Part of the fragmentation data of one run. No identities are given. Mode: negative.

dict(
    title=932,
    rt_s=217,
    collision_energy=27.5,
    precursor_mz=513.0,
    mz=[425.1, 451.4, 468.3, 470.2, 495.2, 496.1],
    relInt=[5, 100, 7, 6, 5, 8]
)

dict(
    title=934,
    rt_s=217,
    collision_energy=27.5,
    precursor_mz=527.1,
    mz=[451.3, 476.1, 482.3, 483.3, 495.1, 507.0, 508.1, 509.4, 510.3, 515.0],
    relInt=[100, 13, 16, 8, 8, 18, 22, 10, 12, 24]
)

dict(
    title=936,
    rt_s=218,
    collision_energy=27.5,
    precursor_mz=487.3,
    mz=[412.3, 413.4, 425.4, 443.2, 444.4, 451.3, 452.4, 468.7, 469.3, 470.3],
    relInt=[59, 10, 12, 30, 16, 100, 26, 16, 21, 11]
)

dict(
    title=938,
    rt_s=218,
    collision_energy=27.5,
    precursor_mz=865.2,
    mz=[454.2, 613.1, 632.7, 641.5, 642.5, 690.1, 737.6, 765.1, 827.8, 856.2],
    relInt=[14, 22, 8, 100, 12, 8, 7, 7, 7, 28]
)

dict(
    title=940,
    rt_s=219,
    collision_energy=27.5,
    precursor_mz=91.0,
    mz=[59.0, 70.9, 88.9, 90.9],
    relInt=[3, 5, 2, 100]
)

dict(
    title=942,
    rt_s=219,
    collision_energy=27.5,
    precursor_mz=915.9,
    mz=[897.3, 898.2, 906.8, 907.7],
    relInt=[5, 7, 100, 22]
)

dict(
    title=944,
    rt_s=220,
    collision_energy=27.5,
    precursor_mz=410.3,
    mz=[128.1, 219.1, 263.2, 264.2, 281.1, 282.2, 366.3, 392.2, 393.3],
    relInt=[33, 13, 67, 10, 47, 8, 7, 100, 17]
)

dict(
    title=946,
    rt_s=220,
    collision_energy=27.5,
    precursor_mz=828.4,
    mz=[708.2, 716.8, 717.5, 726.3, 764.3, 768.6, 773.0, 810.7, 814.9, 815.5],
    relInt=[19, 35, 26, 23, 44, 100, 32, 18, 36, 17]
)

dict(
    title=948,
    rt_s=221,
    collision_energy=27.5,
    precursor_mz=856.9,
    mz=[652.0, 717.8, 726.1, 793.0, 797.0, 798.0, 801.5, 802.3, 844.0],
    relInt=[4, 8, 4, 25, 100, 12, 21, 7, 4]
)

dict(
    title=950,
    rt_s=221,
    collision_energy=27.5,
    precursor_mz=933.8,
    mz=[591.3, 674.8, 681.6, 700.8, 709.8, 710.6, 758.7, 767.6, 833.7, 924.8],
    relInt=[8, 9, 40, 9, 100, 69, 13, 11, 10, 18]
)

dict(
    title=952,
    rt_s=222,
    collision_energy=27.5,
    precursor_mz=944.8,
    mz=[542.3, 613.5, 692.2, 693.1, 721.0, 721.9, 778.5, 831.8, 844.5, 935.6],
    relInt=[5, 7, 8, 11, 100, 26, 19, 8, 10, 10]
)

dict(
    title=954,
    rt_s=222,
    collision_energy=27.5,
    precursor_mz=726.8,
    mz=[674.1, 696.1, 700.3, 706.6, 707.4, 708.4, 711.3],
    relInt=[4, 11, 5, 8, 6, 4, 100]
)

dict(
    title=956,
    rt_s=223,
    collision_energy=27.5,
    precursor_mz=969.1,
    mz=[717.0, 718.0, 942.7, 948.6, 952.0, 954.4, 955.1, 957.1],
    relInt=[16, 7, 19, 100, 6, 31, 24, 9]
)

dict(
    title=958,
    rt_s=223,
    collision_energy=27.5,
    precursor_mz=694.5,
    mz=[672.8, 678.9, 683.5],
    relInt=[8, 5, 100]
)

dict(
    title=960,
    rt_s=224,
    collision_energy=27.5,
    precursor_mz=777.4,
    mz=[716.9, 717.5, 726.0, 757.3, 758.0, 762.1, 764.1, 766.3],
    relInt=[4, 6, 11, 7, 21, 100, 5, 4]
)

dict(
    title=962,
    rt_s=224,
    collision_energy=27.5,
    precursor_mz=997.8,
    mz=[710.1, 719.4, 745.4, 746.1, 765.3, 773.8, 774.6, 831.7, 897.7, 988.6],
    relInt=[13, 16, 33, 26, 18, 100, 85, 17, 11, 21]
)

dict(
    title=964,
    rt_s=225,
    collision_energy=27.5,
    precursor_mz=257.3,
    mz=[195.2, 196.2, 239.1, 240.2],
    relInt=[52, 9, 100, 16]
)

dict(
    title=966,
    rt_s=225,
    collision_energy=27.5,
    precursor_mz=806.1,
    mz=[786.4, 790.7, 794.8],
    relInt=[15, 100, 4]
)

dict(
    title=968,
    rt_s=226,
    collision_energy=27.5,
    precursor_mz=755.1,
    mz=[735.3, 739.8, 744.0],
    relInt=[8, 100, 9]
)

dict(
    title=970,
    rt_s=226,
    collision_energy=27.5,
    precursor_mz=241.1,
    mz=[198.0, 199.1],
    relInt=[100, 14]
)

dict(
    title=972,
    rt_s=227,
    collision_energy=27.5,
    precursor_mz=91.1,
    mz=[59.0, 70.9, 89.0, 91.0],
    relInt=[6, 8, 3, 100]
)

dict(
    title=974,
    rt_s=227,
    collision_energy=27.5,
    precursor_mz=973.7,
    mz=[714.5, 742.7, 743.6, 749.9, 750.6, 777.8, 778.7, 779.6, 836.3, 873.7],
    relInt=[24, 13, 11, 66, 47, 28, 100, 20, 13, 19]
)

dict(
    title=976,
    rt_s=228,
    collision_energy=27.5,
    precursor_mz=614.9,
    mz=[423.5, 570.6, 577.1, 581.6, 582.2, 594.9, 599.4, 601.6, 603.8],
    relInt=[9, 13, 13, 100, 16, 10, 50, 10, 23]
)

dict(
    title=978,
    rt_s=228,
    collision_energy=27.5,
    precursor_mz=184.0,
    mz=[89.0, 92.2, 109.1, 123.2, 139.0, 140.0, 141.1, 163.9, 165.1, 166.0],
    relInt=[91, 17, 36, 22, 100, 21, 18, 33, 94, 26]
)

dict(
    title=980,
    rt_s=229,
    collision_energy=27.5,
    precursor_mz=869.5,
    mz=[659.4, 738.5, 739.5],
    relInt=[5, 100, 33]
)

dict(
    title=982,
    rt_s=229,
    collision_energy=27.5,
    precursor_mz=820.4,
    mz=[487.1, 702.1, 724.0, 769.5, 775.6, 776.4, 802.3, 803.0, 807.8, 808.6],
    relInt=[19, 21, 13, 20, 100, 51, 24, 13, 39, 17]
)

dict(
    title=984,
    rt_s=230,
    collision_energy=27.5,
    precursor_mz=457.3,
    mz=[311.2, 313.2, 343.2, 345.2, 346.2, 375.2, 376.4, 377.2, 378.3],
    relInt=[5, 17, 21, 100, 23, 62, 19, 88, 17]
)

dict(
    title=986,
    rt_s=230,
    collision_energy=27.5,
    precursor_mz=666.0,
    mz=[628.0, 632.5, 652.0],
    relInt=[4, 100, 9]
)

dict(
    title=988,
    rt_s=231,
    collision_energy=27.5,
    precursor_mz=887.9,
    mz=[487.3, 800.8, 825.7, 826.7, 837.4, 843.2, 844.1, 866.0, 869.9, 875.6],
    relInt=[19, 16, 57, 18, 22, 100, 54, 25, 67, 49]
)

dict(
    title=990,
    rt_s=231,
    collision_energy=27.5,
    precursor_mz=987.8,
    mz=[728.5, 756.7, 757.6, 764.2, 765.2, 791.8, 792.6, 793.6, 876.1, 887.7],
    relInt=[30, 20, 11, 87, 22, 15, 100, 13, 32, 20]
)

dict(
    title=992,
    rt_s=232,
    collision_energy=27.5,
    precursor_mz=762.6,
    mz=[731.8, 739.2, 739.8, 742.6, 743.7, 744.4, 746.3, 747.0, 750.3, 751.2],
    relInt=[10, 22, 32, 12, 23, 24, 10, 100, 19, 24]
)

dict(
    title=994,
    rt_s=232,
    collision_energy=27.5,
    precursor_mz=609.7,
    mz=[587.8, 588.4, 591.2, 593.5, 594.4, 595.3, 596.8, 597.8, 599.1, 600.2],
    relInt=[20, 12, 46, 34, 92, 16, 100, 42, 10, 29]
)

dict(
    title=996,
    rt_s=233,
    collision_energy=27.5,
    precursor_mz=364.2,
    mz=[127.0, 235.1, 256.2, 288.0, 289.1, 300.2, 320.0, 332.1, 333.2, 349.1],
    relInt=[85, 100, 20, 32, 15, 14, 13, 66, 12, 30]
)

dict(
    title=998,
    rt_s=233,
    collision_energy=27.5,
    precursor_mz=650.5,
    mz=[628.6, 630.8, 631.9, 633.6, 634.8, 637.4, 638.2, 638.9, 639.8, 640.8],
    relInt=[11, 19, 23, 12, 90, 100, 20, 6, 5, 19]
)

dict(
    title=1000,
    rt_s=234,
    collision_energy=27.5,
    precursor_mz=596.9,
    mz=[423.4, 563.6, 574.0, 577.1, 578.4, 581.2, 584.8, 585.9],
    relInt=[9, 9, 9, 9, 33, 14, 26, 100]
)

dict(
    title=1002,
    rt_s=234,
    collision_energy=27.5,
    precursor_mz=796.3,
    mz=[755.4, 756.2, 759.4, 765.6, 771.6, 775.7, 780.0, 781.2, 782.1, 786.1],
    relInt=[36, 33, 29, 95, 56, 43, 100, 58, 29, 100]
)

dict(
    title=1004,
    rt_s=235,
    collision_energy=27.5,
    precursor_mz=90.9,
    mz=[58.9, 70.9, 89.0, 91.0],
    relInt=[5, 8, 3, 100]
)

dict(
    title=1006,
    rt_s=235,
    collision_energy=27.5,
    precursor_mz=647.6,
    mz=[606.7, 607.5, 609.8, 614.3, 628.4, 630.7, 631.5, 632.2, 635.6, 636.4],
    relInt=[14, 16, 13, 47, 38, 31, 29, 14, 100, 15]
)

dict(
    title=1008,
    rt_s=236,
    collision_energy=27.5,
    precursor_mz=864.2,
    mz=[809.6, 837.5, 838.4, 841.6, 842.2, 843.8, 847.6, 848.3, 853.4, 854.1],
    relInt=[21, 41, 21, 41, 33, 32, 100, 74, 44, 55]
)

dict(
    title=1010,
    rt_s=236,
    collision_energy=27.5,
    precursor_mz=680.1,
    mz=[661.6, 662.2, 669.3],
    relInt=[11, 5, 100]
)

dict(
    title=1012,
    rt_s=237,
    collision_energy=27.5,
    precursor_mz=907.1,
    mz=[876.4, 882.6, 886.7, 887.6, 890.9, 891.6, 892.4, 893.2, 896.8, 897.4],
    relInt=[29, 56, 49, 48, 100, 94, 62, 36, 55, 95]
)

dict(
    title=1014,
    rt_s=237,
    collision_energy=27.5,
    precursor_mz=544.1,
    mz=[523.2, 525.4, 526.2, 529.1, 530.1, 530.9, 532.0, 534.5],
    relInt=[20, 4, 5, 100, 4, 5, 79, 22]
)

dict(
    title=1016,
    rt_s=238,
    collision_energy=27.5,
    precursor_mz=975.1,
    mz=[349.3, 948.9, 952.9, 954.8, 955.8, 956.9, 958.3, 959.0, 962.8, 964.8],
    relInt=[7, 11, 25, 50, 9, 6, 12, 100, 13, 63]
)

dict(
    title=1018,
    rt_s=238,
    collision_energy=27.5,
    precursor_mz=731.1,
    mz=[668.3, 671.4, 675.7, 676.6, 700.0, 715.0, 720.0],
    relInt=[42, 8, 100, 9, 4, 6, 8]
)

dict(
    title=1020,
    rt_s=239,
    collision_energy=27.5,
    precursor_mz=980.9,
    mz=[721.6, 757.2, 758.0, 784.7, 785.6, 786.4, 834.7, 852.1, 881.1, 971.8],
    relInt=[27, 76, 19, 18, 100, 21, 10, 12, 16, 12]
)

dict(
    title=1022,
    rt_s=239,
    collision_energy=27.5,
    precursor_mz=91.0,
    mz=[59.0, 70.9, 88.8, 91.0],
    relInt=[3, 7, 4, 100]
)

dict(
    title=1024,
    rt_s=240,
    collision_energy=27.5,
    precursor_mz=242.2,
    mz=[181.1, 182.1, 197.2, 225.1, 226.2],
    relInt=[60, 9, 4, 100, 11]
)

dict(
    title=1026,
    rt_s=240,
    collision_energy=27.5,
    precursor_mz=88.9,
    mz=[88.1, 89.0],
    relInt=[7, 100]
)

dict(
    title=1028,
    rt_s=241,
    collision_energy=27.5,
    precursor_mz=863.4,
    mz=[487.4, 766.1, 812.5, 818.1, 818.7, 819.3, 840.0, 844.9, 850.7, 851.6],
    relInt=[48, 56, 43, 100, 87, 49, 33, 46, 82, 43]
)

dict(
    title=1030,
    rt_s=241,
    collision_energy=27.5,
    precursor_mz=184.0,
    mz=[89.0, 100.8, 109.2, 125.0, 139.0, 140.1, 141.2, 153.0, 165.0, 166.1],
    relInt=[81, 21, 18, 15, 100, 14, 15, 15, 87, 30]
)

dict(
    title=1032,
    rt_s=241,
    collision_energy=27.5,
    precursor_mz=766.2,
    mz=[697.4, 725.9, 735.6, 736.4, 741.9, 745.5, 746.4, 750.4, 751.8, 756.2],
    relInt=[12, 60, 49, 20, 86, 31, 27, 29, 100, 50]
)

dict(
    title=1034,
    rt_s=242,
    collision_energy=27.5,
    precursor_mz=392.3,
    mz=[317.2, 318.4, 374.2, 375.3],
    relInt=[100, 22, 19, 5]
)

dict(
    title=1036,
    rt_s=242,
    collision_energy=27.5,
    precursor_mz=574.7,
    mz=[563.6],
    relInt=[100]
)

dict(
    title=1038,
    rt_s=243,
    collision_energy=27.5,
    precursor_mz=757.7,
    mz=[723.0, 723.8, 727.3, 732.9, 733.6, 737.5, 738.2, 741.6, 742.8, 743.6],
    relInt=[30, 9, 19, 100, 33, 32, 6, 19, 99, 39]
)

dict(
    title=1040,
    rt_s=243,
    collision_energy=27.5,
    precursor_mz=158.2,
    mz=[95.1, 112.0, 114.2, 127.1, 128.1, 129.0, 130.1, 138.1, 139.1, 158.3],
    relInt=[1, 1, 1, 1, 1, 1, 1, 1, 1, 100]
)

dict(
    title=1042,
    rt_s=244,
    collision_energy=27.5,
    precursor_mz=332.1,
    mz=[167.2, 211.1, 245.1],
    relInt=[5, 11, 100]
)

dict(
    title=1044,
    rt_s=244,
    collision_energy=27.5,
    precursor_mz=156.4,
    mz=[99.1, 111.0, 112.9, 114.1, 117.0, 125.2, 138.1, 139.0, 156.4],
    relInt=[1, 1, 1, 1, 1, 1, 1, 1, 100]
)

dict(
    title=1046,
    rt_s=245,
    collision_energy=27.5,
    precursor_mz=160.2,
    mz=[115.0, 160.1],
    relInt=[1, 100]
)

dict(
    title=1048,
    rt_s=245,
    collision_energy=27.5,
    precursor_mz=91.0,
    mz=[59.0, 61.0, 71.0, 89.0, 90.9],
    relInt=[4, 1, 9, 4, 100]
)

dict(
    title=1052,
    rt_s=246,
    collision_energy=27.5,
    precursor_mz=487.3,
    mz=[166.9, 286.0, 291.2, 357.4, 408.1, 454.4, 467.7, 469.3, 470.4, 477.5],
    relInt=[13, 5, 5, 10, 9, 8, 9, 100, 16, 20]
)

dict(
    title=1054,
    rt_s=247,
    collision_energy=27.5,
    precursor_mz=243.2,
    mz=[78.8],
    relInt=[100]
)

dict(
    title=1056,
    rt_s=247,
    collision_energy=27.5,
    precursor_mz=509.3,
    mz=[389.3, 390.3, 473.3, 474.4, 491.2, 492.3],
    relInt=[30, 8, 13, 5, 100, 29]
)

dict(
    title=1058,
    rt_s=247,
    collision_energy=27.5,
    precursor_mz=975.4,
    mz=[487.2, 567.3],
    relInt=[100, 38]
)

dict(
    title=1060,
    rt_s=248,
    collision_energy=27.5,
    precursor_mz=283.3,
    mz=[221.2, 222.2, 265.2, 266.2],
    relInt=[100, 13, 64, 9]
)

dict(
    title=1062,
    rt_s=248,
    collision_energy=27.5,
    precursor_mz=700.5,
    mz=[676.1, 680.0, 685.7, 686.3],
    relInt=[100, 13, 42, 80]
)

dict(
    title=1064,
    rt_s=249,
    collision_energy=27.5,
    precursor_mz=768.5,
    mz=[635.3, 694.7, 724.2, 746.0, 748.9, 749.5, 750.6, 752.5, 756.4, 758.2],
    relInt=[20, 14, 17, 22, 56, 100, 98, 48, 16, 12]
)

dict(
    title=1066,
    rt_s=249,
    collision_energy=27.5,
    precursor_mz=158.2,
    mz=[111.3, 112.0, 113.1, 115.1, 125.1, 129.0, 130.0, 139.0, 141.1, 158.1],
    relInt=[1, 3, 4, 1, 1, 1, 1, 2, 1, 100]
)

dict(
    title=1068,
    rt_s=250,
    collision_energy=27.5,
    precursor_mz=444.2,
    mz=[128.1, 146.0, 271.1, 314.4, 315.2, 354.4, 400.3, 401.4, 426.3, 427.2],
    relInt=[37, 33, 24, 26, 62, 10, 61, 16, 100, 21]
)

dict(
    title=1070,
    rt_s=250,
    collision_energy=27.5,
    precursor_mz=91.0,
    mz=[59.0, 71.0, 89.0, 91.0],
    relInt=[6, 10, 2, 100]
)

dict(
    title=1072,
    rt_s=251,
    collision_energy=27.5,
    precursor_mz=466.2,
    mz=[168.0, 299.3, 300.2, 378.2, 379.3, 404.2, 421.3, 422.4, 448.2, 449.3],
    relInt=[79, 59, 5, 8, 6, 8, 5, 48, 100, 17]
)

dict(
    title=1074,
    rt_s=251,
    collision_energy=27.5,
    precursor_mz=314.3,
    mz=[184.2, 185.0, 247.1, 269.2, 270.1, 272.9, 274.0, 295.1, 296.2, 297.2],
    relInt=[8, 20, 14, 15, 19, 85, 13, 62, 100, 28]
)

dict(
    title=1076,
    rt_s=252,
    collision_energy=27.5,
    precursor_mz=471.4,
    mz=[339.3, 352.3, 356.3, 357.3, 396.4, 397.3, 409.3, 427.3, 428.4, 453.3],
    relInt=[10, 49, 31, 11, 100, 25, 40, 50, 16, 32]
)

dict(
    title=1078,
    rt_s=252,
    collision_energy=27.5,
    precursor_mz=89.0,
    mz=[88.2, 88.9],
    relInt=[7, 100]
)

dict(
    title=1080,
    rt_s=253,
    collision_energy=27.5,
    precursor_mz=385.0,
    mz=[305.1, 306.1],
    relInt=[100, 21]
)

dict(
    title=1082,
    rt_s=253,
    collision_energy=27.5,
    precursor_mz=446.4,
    mz=[128.0, 146.1, 273.2, 317.2, 384.3, 402.3, 403.2, 427.3, 428.3, 429.3],
    relInt=[27, 10, 25, 15, 5, 44, 11, 9, 100, 24]
)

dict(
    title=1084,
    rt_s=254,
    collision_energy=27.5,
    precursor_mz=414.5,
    mz=[277.3, 321.3, 339.3, 340.3, 352.3, 353.4, 370.3, 371.4, 396.3, 397.4],
    relInt=[11, 12, 93, 17, 62, 18, 49, 13, 100, 32]
)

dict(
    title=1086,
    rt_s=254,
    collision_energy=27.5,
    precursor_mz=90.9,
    mz=[59.0, 70.9, 89.0, 90.9],
    relInt=[6, 7, 5, 100]
)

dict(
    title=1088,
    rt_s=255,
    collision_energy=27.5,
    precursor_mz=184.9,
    mz=[89.0, 96.9, 122.9, 139.3, 140.3, 141.1, 152.9, 166.3, 167.0, 185.1],
    relInt=[64, 15, 12, 15, 22, 86, 11, 24, 100, 81]
)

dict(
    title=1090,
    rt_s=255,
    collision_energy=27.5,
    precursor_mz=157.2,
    mz=[71.0, 110.8, 113.0, 114.1, 138.1, 139.1, 157.0],
    relInt=[1, 2, 6, 1, 1, 3, 100]
)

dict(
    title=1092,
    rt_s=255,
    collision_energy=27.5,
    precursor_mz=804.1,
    mz=[763.6, 773.5, 779.4, 780.3, 783.5, 784.4, 788.0, 789.5, 793.8, 794.4],
    relInt=[52, 53, 66, 20, 35, 31, 21, 100, 21, 22]
)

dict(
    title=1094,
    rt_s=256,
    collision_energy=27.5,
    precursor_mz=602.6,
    mz=[591.8],
    relInt=[100]
)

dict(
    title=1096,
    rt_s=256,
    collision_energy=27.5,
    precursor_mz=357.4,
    mz=[277.2, 321.3, 322.4, 339.3, 340.2],
    relInt=[14, 24, 5, 100, 20]
)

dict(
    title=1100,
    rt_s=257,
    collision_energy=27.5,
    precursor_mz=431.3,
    mz=[160.0, 161.0, 244.1, 288.1, 303.5, 304.2, 387.4, 412.0, 412.6, 413.2],
    relInt=[100, 10, 4, 5, 4, 32, 6, 8, 7, 8]
)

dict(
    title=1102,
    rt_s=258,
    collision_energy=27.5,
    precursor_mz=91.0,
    mz=[59.0, 70.8, 89.0, 90.9],
    relInt=[7, 10, 4, 100]
)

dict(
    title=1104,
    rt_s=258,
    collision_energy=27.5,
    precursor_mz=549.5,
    mz=[463.4, 464.4, 487.4, 488.5, 531.4, 532.4],
    relInt=[100, 26, 68, 23, 49, 15]
)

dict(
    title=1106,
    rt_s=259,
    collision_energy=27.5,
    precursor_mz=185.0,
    mz=[69.0, 89.1, 115.0, 139.0, 140.0, 141.1, 166.4, 167.1, 185.0],
    relInt=[5, 15, 6, 10, 15, 37, 5, 100, 20]
)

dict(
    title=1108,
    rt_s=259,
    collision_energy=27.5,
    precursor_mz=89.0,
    mz=[88.0, 89.0],
    relInt=[7, 100]
)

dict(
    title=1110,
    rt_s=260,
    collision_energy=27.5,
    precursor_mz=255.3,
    mz=[126.1, 193.1, 195.3, 210.8, 211.9, 212.9, 222.0, 237.1, 238.1, 255.2],
    relInt=[33, 14, 23, 51, 37, 10, 10, 31, 20, 100]
)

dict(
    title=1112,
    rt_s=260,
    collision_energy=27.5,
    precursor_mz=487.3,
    mz=[361.3, 383.2, 418.4, 419.0, 442.8, 443.7, 455.5, 456.4, 468.2, 469.3],
    relInt=[100, 25, 24, 22, 36, 26, 31, 23, 47, 42]
)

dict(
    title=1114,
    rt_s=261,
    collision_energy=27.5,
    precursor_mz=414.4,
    mz=[277.3, 321.4, 339.3, 340.4, 352.3, 353.3, 370.3, 371.3, 396.3, 397.5],
    relInt=[7, 17, 45, 9, 43, 14, 36, 7, 100, 29]
)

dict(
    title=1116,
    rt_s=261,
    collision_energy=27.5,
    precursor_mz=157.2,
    mz=[97.1, 99.1, 112.9, 114.1, 129.1, 139.1, 157.1],
    relInt=[1, 1, 7, 1, 1, 5, 100]
)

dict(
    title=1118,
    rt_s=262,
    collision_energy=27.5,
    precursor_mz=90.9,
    mz=[59.1, 71.0, 88.8, 91.0],
    relInt=[5, 6, 4, 100]
)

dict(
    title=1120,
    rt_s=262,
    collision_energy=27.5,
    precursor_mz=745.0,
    mz=[699.8, 703.8, 729.1, 734.4, 735.0, 735.9],
    relInt=[5, 7, 4, 9, 100, 23]
)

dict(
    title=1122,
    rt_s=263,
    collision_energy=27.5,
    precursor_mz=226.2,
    mz=[167.1, 182.1, 184.1, 185.1],
    relInt=[4, 8, 100, 6]
)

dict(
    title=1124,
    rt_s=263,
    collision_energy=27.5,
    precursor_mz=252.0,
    mz=[126.0, 126.9, 189.0, 207.2, 233.0],
    relInt=[100, 9, 7, 9, 5]
)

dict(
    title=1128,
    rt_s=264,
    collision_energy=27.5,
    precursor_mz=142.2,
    mz=[70.9, 96.1, 97.0, 98.0, 98.9, 100.7, 113.0, 123.0, 127.0, 142.1],
    relInt=[3, 1, 2, 1, 1, 3, 2, 2, 1, 100]
)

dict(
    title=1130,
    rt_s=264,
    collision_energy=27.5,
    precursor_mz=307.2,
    mz=[233.2, 245.2, 257.2, 259.1, 260.2, 261.2, 262.3, 262.9, 279.1, 289.2],
    relInt=[6, 6, 5, 100, 14, 90, 20, 18, 10, 7]
)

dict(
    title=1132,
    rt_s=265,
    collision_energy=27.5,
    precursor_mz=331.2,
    mz=[161.9, 189.2, 243.3, 269.2, 270.1, 287.2, 288.2, 312.7, 313.4, 314.3],
    relInt=[69, 7, 31, 66, 17, 100, 17, 12, 33, 8]
)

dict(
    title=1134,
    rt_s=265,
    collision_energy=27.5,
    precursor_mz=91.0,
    mz=[59.0, 70.9, 89.0, 90.9],
    relInt=[4, 7, 4, 100]
)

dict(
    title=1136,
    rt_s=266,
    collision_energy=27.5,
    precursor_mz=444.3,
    mz=[128.0, 146.0, 271.1, 314.4, 315.2, 316.2, 400.3, 401.4, 426.2, 427.3],
    relInt=[61, 81, 30, 16, 56, 10, 43, 12, 100, 54]
)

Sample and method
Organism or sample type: Rattus norvegicus
Acquired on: Thermo Q Exactive Orbitrap
Study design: Study of cerebral metabolite pools in rat brain after acute cocaine injection and after withdrawal following repeated cocaine, compared with controls.
Material: brain tissue
Method: negative mode, reversed phase C18-PFP
This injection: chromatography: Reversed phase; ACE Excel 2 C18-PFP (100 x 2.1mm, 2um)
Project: Cocaine administration and withdrawal
